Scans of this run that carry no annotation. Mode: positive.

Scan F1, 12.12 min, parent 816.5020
133.0852 77
144.0764 86
149.0961 91
166.0902 88
177.1097 46
188.1034 45
210.1159 28
232.1307 32
247.0952 24
249.1124 57
293.1385 55
513.3930 63
514.3918 24
557.4205 71
558.4233 19
783.9924 19
806.0055 19
812.0400 22
813.0555 20
814.0251 404
814.5278 417
816.5043 999

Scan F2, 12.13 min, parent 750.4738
99.0440 14
133.0859 38
144.0766 44
149.0965 100
166.0902 36
177.1132 30
188.1031 14
221.1386 22
249.1131 43
265.1629 16
293.1383 45
513.3928 55
514.3939 13
535.3036 17
535.8034 15
557.4196 54
558.4229 23
739.4689 20
739.9684 15
747.9859 391
748.4876 328
750.4650 999

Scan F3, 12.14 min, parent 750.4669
99.0447 16
133.0862 30
144.0773 41
149.0971 72
150.1003 12
166.0907 34
177.1128 28
188.1031 24
221.1385 18
247.0980 12
249.1134 41
293.1394 37
513.3941 34
514.3962 12
557.4212 41
558.4244 15
739.4722 19
739.9713 12
747.9877 389
748.4897 339
750.4674 999

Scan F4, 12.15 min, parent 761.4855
99.0438 191
133.0855 687
144.0771 439
149.0957 877
165.0876 173
166.0896 257
177.1123 344
188.1048 201
247.0980 202
249.1133 258
293.1384 274
513.3920 828
514.3946 362
546.2920 265
557.4200 999
558.4227 388
758.4445 316
758.9536 237
759.0062 493
759.4590 242
759.5088 211
761.4844 708

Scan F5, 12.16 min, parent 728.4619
133.0866 58
144.0773 70
149.0961 157
166.0911 38
177.1120 54
188.1042 32
199.1263 21
221.1373 24
243.1527 19
247.0994 24
249.1122 49
265.1654 21
293.1386 73
397.2428 18
513.3931 76
514.3972 28
557.4192 58
558.4260 28
717.4656 21
725.9727 319
726.4746 303
728.4523 999

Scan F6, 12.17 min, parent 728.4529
99.0446 13
133.0866 34
144.0770 48
149.0963 70
150.0993 15
166.0902 25
177.1122 37
221.1385 19
247.0972 11
249.1130 42
293.1383 40
513.3934 46
514.3972 19
557.4206 41
558.4244 21
717.4564 23
717.9584 19
725.9739 373
726.4753 295
728.4529 999

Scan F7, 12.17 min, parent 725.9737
99.0435 33
133.0860 119
144.0773 103
149.0963 263
163.1125 35
166.0898 112
177.1135 88
188.1033 43
221.1369 45
249.1124 118
265.1651 32
293.1389 110
513.3937 82
514.3947 43
557.4208 86
558.4252 36
714.9819 37
717.4615 78
718.4617 36
723.4945 179
723.9966 125
725.9744 999

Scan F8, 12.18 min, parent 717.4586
99.0437 218
133.0858 436
144.0775 292
149.0963 999
166.0891 236
177.1129 376
188.1039 131
210.1185 126
221.1390 169
249.1137 317
254.1416 221
293.1383 450
320.1824 130
499.7896 231
502.2704 424
502.7707 150
513.3934 725
514.4003 371
557.4181 630
558.4237 242
714.9786 232
717.4568 377

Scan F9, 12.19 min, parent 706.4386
99.0440 18
133.0853 46
144.0779 39
149.0964 89
150.1000 16
166.0916 34
177.1131 31
188.1033 16
221.1394 24
247.0961 17
249.1122 37
293.1394 42
480.2527 18
513.3916 39
514.3967 18
557.4197 34
558.4243 20
695.4461 33
695.9442 22
703.9603 307
704.4619 355
706.4389 999

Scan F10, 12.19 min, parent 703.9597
99.0435 38
133.0860 94
144.0768 115
149.0964 271
166.0902 72
177.1123 100
188.1026 33
221.1375 37
249.1129 116
264.2686 71
265.1651 31
293.1385 137
480.2541 32
513.3932 84
557.4207 82
558.4212 35
683.5643 35
695.4466 82
695.9479 40
701.4825 173
701.9813 100
703.9602 999

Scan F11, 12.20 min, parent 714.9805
99.0429 238
133.0861 415
144.0779 278
149.0963 720
163.1134 112
166.0887 205
175.0965 122
177.1123 284
188.1040 150
247.1001 154
249.1121 335
254.1402 196
276.1538 136
293.1382 342
430.3818 147
502.2689 208
513.3936 999
514.3906 149
557.4207 457
558.4226 284
712.9043 129
714.9815 128

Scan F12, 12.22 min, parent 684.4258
99.0439 16
133.0860 40
144.0776 31
149.0965 83
150.1005 12
166.0906 28
177.1118 32
188.1035 13
221.1379 22
249.1131 31
293.1390 38
458.2426 22
513.3934 41
514.3962 22
557.4214 27
558.4201 17
673.4337 44
673.9349 38
674.4333 19
681.9472 305
682.4491 310
684.4261 999

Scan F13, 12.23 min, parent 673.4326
99.0436 199
131.0688 113
133.0855 416
144.0758 213
149.0963 719
166.0908 114
177.1133 210
188.1027 228
210.1177 179
221.1397 125
232.1313 203
249.1121 273
254.1428 193
276.1541 207
293.1396 332
298.1715 169
320.1835 137
458.2395 203
513.3925 999
514.3970 333
557.4182 393
558.4236 166

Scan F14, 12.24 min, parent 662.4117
99.0442 28
133.0865 42
144.0767 50
149.0964 97
150.0999 18
166.0888 28
177.1124 33
221.1402 19
249.1125 59
293.1402 52
294.1391 16
436.2292 18
513.3934 59
514.3965 28
557.4164 32
651.4183 39
651.9241 50
652.4227 22
655.3519 31
659.9336 228
660.4352 223
662.4128 999

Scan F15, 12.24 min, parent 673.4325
99.0443 392
133.0859 636
144.0755 192
149.0960 999
163.1119 289
166.0895 166
177.1121 380
188.1028 223
210.1178 196
221.1139 266
221.1391 265
232.1273 276
249.1141 489
254.1421 257
276.1574 473
293.1397 556
298.1678 543
458.2422 428
513.3936 906
514.3967 468
557.4174 477
558.4214 293

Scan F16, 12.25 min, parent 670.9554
99.0437 243
102.0683 201
133.0856 412
144.0768 217
149.0968 622
166.0884 163
177.1114 266
221.1197 186
247.0961 159
249.1135 346
254.1452 299
265.1626 159
276.1562 200
293.1393 432
298.1682 189
320.1794 197
458.2391 378
513.3942 999
514.3977 324
557.4177 585
652.4025 163
657.3618 163

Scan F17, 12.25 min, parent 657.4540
99.0443 145
133.0862 374
144.0768 361
149.0970 999
165.0907 142
166.0907 277
177.1124 240
221.1193 180
249.1122 482
254.1422 132
293.1383 338
294.1441 128
436.2283 180
513.3931 287
557.4196 144
648.9415 186
649.4418 133
651.4205 437
651.9217 230
652.4211 129
655.3514 203
657.4564 428

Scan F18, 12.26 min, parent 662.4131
99.0441 21
133.0862 38
144.0780 45
149.0970 95
166.0907 28
177.1115 28
188.1034 15
221.1402 13
249.1131 35
293.1394 47
436.2293 15
513.3934 38
557.4206 19
611.3231 13
613.3390 14
651.4211 39
651.9203 51
655.3516 17
657.3668 14
659.9346 222
660.4357 259
662.4132 999

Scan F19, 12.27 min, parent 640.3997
133.0858 65
144.0767 34
149.0966 171
150.0975 28
166.0901 26
177.1097 52
232.1268 39
243.1506 31
249.1137 63
276.1532 40
293.1402 47
414.2141 50
513.3929 113
514.3947 29
557.4141 35
611.3232 39
629.4059 49
629.9088 47
630.4144 33
637.9183 158
638.4207 175
640.3979 999

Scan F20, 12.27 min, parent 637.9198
133.0868 187
144.0775 303
149.0960 518
163.1113 152
166.0884 154
177.1107 237
249.1110 495
276.1537 174
293.1395 298
320.1798 177
414.2201 240
496.2604 150
513.3957 263
514.3987 170
557.4185 177
611.3247 189
613.3427 165
629.4035 362
629.9041 249
630.4052 197
635.9438 184
637.9202 999

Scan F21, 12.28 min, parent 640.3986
99.0442 21
133.0871 33
144.0774 32
149.0964 94
166.0899 19
177.1120 28
188.1014 16
249.1120 41
276.1580 19
293.1381 43
414.2172 23
513.3923 42
514.3979 15
557.4180 16
611.3250 21
613.3350 18
629.4040 36
629.9092 48
630.4089 17
637.9196 157
638.4216 200
640.3988 999

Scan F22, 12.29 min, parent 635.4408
99.0440 160
133.0861 418
144.0771 358
149.0968 999
166.0905 241
177.1114 341
221.1375 198
249.1117 576
276.1562 194
293.1382 746
294.1429 152
320.1821 142
414.2155 317
414.7172 151
513.3916 404
557.4186 167
567.2994 160
611.3258 230
629.4070 391
629.9103 341
633.4304 135
635.4434 245

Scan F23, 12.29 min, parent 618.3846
133.0849 141
144.0751 68
149.0954 262
177.0893 201
177.1129 146
221.1371 84
249.1124 163
265.1647 99
293.1413 156
298.1673 69
409.2918 66
474.2413 100
474.7474 83
513.3958 122
514.3989 75
557.4185 104
558.4202 85
607.3913 106
607.8949 110
615.8997 87
616.4103 173
618.3844 999

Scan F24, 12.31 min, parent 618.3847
99.0443 37
133.0878 61
144.0770 61
149.0960 90
163.1119 33
177.1112 49
210.1163 29
249.1123 72
254.1407 28
293.1400 50
298.1712 27
391.1939 41
392.2009 41
474.2430 55
513.3912 68
567.2963 49
607.3898 31
607.8954 70
608.3948 31
615.9078 96
616.4071 140
618.3844 999

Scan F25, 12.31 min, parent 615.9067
133.0863 277
144.0778 334
149.0958 999
150.0990 205
177.1118 230
210.1175 181
221.1400 161
232.1294 180
249.1123 495
254.1418 199
293.1398 412
298.1671 311
391.1947 164
392.2027 262
474.2421 273
513.3929 365
557.4191 248
567.2943 263
569.3134 189
607.3912 471
607.8918 304
615.9066 713

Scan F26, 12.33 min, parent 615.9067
99.0427 250
133.0869 217
144.0769 561
147.1196 217
149.0957 999
150.1001 251
177.1141 361
249.1116 332
254.1429 295
263.2396 243
293.1413 464
299.2607 295
474.2442 338
513.3923 389
525.2921 243
567.3005 276
569.3126 275
595.5264 237
607.8959 330
613.4808 393
614.4052 228
615.9036 742

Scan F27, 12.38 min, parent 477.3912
477.3905 999

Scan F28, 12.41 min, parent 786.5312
123.0919 122
124.0876 999
125.0835 151
149.1339 38
236.2383 37
439.2014 31
495.2617 39
663.4495 57
664.4500 41

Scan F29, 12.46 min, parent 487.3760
315.2277 111
448.3544 35
485.5476 41
487.3764 999

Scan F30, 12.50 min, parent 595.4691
95.0851 49
109.1012 49
186.1195 85
241.2163 67
263.2387 81
279.2325 58
283.2646 117
297.2791 162
298.2780 93
299.2573 69
310.3106 50
593.4500 50
595.4685 999

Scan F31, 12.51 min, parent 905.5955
149.0945 88
558.4215 50
901.6462 90
902.1202 50
902.6232 213
903.1264 86
903.6136 78
905.5929 999

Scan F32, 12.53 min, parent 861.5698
149.0957 43
200.1248 48
233.1116 45
604.4969 45
626.4859 49
857.6177 98
858.5987 63
861.5691 999

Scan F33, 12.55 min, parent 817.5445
149.1007 40
189.0763 34
226.0346 35
283.1144 32
551.2360 41
814.5949 46
817.5402 999

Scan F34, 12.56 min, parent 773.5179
149.1004 30
235.1605 33
321.2459 56
343.2291 40
351.2448 29
507.2359 50
603.4950 122
604.5053 74
771.6124 37
773.5189 999

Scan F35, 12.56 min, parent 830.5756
124.0859 78
166.0980 53
249.1145 69
277.1096 83
288.1595 74
295.1175 143
306.1741 94
307.1803 54
316.1493 103
334.1671 242
335.1707 163
352.1741 75
353.1764 69
465.3064 79
575.3510 73
656.4148 73
718.4503 118
770.5588 155
828.5612 152
830.5743 999

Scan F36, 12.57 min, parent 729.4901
136.0868 50
184.0771 29
239.0937 45
294.1373 70
391.2776 68
464.2054 35
477.3093 47
589.4372 39
727.5489 64
729.4882 999

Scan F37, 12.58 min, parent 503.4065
303.2287 65
399.2343 39
503.4069 999

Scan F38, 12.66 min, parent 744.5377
144.0766 74
179.1138 57
215.0704 51
233.0858 79
251.0909 212
253.0970 66
262.1448 74
290.1328 61
305.1727 104
306.2811 194
307.2826 92
308.1489 171
324.2887 79
337.2721 90
442.2811 70
460.2669 62
572.3886 214
632.4111 77
684.5147 103
688.5150 88
742.5172 180
744.5374 999

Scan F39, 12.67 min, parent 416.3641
123.0809 40
131.0838 21
137.0629 44
139.0792 25
150.0673 182
151.0758 643
152.0814 104
163.0737 36
163.1136 37
164.0843 32
165.0910 32
173.0946 28
177.0955 65
191.1065 114
192.1121 26
193.1226 32
205.1266 25
414.3370 31
416.3641 999

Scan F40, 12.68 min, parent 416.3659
122.0737 54
123.0806 42
150.0673 135
151.0757 999
152.0806 102
164.0822 48
177.0922 50
191.1069 164
192.1103 41
416.3652 974

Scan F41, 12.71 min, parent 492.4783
101.0707 643
224.2367 436
236.2390 568
237.2371 609
264.2693 999
492.4830 660

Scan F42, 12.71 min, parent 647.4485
193.0487 82
211.0569 57
213.0768 80
222.1600 59
303.1597 68
423.1948 60
474.2861 142
475.2971 118
476.3029 63
587.4105 89
643.5080 100
644.4995 205
645.5088 257
645.5248 232
647.4479 999

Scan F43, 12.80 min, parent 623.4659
123.0810 73
133.0994 68
186.1227 152
244.1720 80
263.2382 91
275.1612 184
393.9668 104
473.3657 81
487.3499 84
540.0050 89
621.4015 115
621.4891 999
621.5814 133
623.4623 335

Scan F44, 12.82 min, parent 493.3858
242.2839 30
269.1384 30
381.2591 50
493.3858 999

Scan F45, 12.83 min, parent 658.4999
161.0609 51
225.0756 123
227.0899 85
295.2361 76
320.1082 90
322.1260 49
416.2435 59
417.2460 67
432.2334 141
433.2312 83
434.2500 81
544.3611 178
545.3570 67
546.3744 366
547.3808 123
549.3366 54
589.4780 282
590.4799 67
656.4842 556
658.4996 999

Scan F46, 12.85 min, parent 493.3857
381.2652 84
382.2571 114
490.3911 211
491.4021 68
491.4992 82
493.3860 999

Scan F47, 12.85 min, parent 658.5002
209.0793 51
225.0782 93
243.0878 74
313.2787 61
321.2464 47
322.1306 140
339.2793 60
355.2035 59
416.2430 86
432.2380 95
434.2484 235
435.2462 53
489.3333 52
544.3656 62
545.3655 50
546.3745 265
546.4321 70
547.3759 130
589.4835 77
601.4322 62
656.4897 240
658.4988 999

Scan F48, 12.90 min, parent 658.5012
304.1224 71
358.2419 51
432.2309 52
434.2511 147
435.2504 89
546.3733 237
547.3763 111
589.4795 62
655.4907 67
658.5020 999

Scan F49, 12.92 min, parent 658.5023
225.0765 70
358.2392 47
416.2387 54
434.2547 127
435.2535 51
546.3753 193
547.3755 78
590.4858 41
658.5007 999

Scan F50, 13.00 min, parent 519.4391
319.2579 47
519.4379 999

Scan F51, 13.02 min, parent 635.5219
264.2703 70
339.2510 210
339.2959 71
340.2504 86
342.1592 91
633.4659 51
635.5212 999

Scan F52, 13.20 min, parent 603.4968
309.2413 85
601.4841 137
603.4962 999

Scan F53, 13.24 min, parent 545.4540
543.4402 56
545.4544 999

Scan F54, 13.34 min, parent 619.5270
145.1003 69
335.2559 339
336.2597 80
573.3538 77
605.6125 50
616.5043 116
617.4615 65
619.5274 999

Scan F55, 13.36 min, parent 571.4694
135.1145 60
139.1064 41
163.1454 46
209.1896 41
219.2107 62
237.2240 63
247.2433 50
255.2340 59
256.2336 39
265.2517 68
266.2570 40
269.2474 272
269.2846 43
270.2487 77
271.2547 39
283.2643 120
284.2624 58
297.2773 112
298.2852 42
326.2743 38
569.3728 54
571.4693 999

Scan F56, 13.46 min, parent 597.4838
149.1298 54
247.2386 48
265.2524 51
297.2748 104
594.4553 141
595.4672 72
597.4827 999

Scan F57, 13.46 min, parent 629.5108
321.2382 39
322.2480 62
626.4883 110
627.4938 368
629.5095 999

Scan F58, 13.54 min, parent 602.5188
325.2108 419
598.4897 258
599.4914 999
599.5792 63
600.4941 544
602.5192 661

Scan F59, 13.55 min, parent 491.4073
491.4064 999

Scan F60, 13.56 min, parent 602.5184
319.2622 37
325.2069 118
326.2155 69
597.4883 41
598.4805 126
599.4924 999
600.4948 348
602.5217 494

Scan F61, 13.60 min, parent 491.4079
242.2884 20
319.2572 16
491.4078 999

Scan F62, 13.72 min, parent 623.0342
177.1113 517
208.9694 306
289.9462 405
333.9482 490
354.9389 409
373.9647 360
393.9732 580
415.9744 391
457.9815 495
475.9980 526
476.9988 297
477.9870 778
541.0068 612
558.0170 603
623.0286 999

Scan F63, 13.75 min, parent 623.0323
133.0865 437
269.9368 410
274.9332 497
289.9436 534
311.9576 433
327.9652 506
329.9491 543
331.9512 493
349.9641 304
393.9709 714
415.9661 290
455.9898 787
540.0096 921
541.0007 336
558.0208 318
623.0279 999

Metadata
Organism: Homo sapiens
Mass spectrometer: maXis
Study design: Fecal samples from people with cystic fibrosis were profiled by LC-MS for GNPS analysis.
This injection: clinical group: cystic fibrosis; material: feces
Dataset: CF Fecal study
MassIVE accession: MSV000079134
